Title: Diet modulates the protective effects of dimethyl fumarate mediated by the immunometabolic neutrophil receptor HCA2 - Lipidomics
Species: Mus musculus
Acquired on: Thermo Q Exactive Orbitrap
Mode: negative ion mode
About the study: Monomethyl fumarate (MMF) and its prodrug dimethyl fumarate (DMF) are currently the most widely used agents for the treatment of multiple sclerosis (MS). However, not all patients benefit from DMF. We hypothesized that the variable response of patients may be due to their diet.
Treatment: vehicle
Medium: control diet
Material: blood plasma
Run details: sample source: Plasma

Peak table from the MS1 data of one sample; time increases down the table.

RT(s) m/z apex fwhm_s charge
2203 1024.8573 7.8e4 11 -
2203 1120.8141 6.7e4 10 -
2203 619.7722 6.2e4 11 -
2203 1513.7337 5.8e4 7 -
2203 1371.7527 5.6e4 13 -
2203 548.9426 5.5e4 891 -
2203 1168.7820 4.7e4 11 -
2203 1141.7993 4.7e4 8 -
2203 1188.7998 4.3e4 11 -
2203 1636.7162 4.0e4 16 -
2207 902.8387 9.5e4 16 -
2207 780.8783 7.6e4 17 -
2207 916.8539 4.5e4 16 -
2207 740.8509 4.4e4 16 -
2207 1052.8279 4.0e4 20 -
2207 600.8551 3.7e4 21 -
2209 694.8631 2.4e5 4 -
2209 830.8386 2.3e5 4 -
2209 626.8754 2.3e5 4 -
2209 762.8502 2.2e5 4 -
2209 329.0305 2.1e5 8 -
2209 898.8265 1.8e5 4 -
2209 558.8875 1.5e5 4 -
2209 966.8141 1.3e5 4 -
2209 834.8498 1.1e5 16 -
2209 560.9036 8.3e4 11 -
2209 844.8548 8.1e4 4 -
2209 492.9159 7.7e4 10 -
2209 782.9159 6.8e4 11 -
2209 1102.7896 4.6e4 8 -
2209 850.9029 4.5e4 13 -
2209 876.8344 3.9e4 16 -
2209 984.8430 3.7e4 8 -
2209 918.8902 3.7e4 11 -
2210 698.8745 1.3e5 17 -
2210 766.8621 1.2e5 14 -
2210 630.8870 1.0e5 17 -
2210 712.8906 4.7e4 17 -
2211 848.8657 5.1e4 16 -
2220 483.7991 1.9e5 6 1
2220 469.7832 1.8e5 6 1
2220 674.7288 1.1e5 8 -
2220 352.8549 9.2e4 8 -
2220 688.7445 8.2e4 8 -
2220 497.8150 6.9e4 8 -
2220 660.7131 6.5e4 8 -
2220 413.7932 5.7e4 8 -
2220 498.7866 4.6e4 25 -
2220 512.8015 4.3e4 16 -
2220 465.7886 4.0e4 10 -
2220 467.7880 3.9e4 8 -
2264 469.7831 7.3e4 10 -
2264 483.7989 7.1e4 10 -
2264 352.8549 4.1e4 10 -
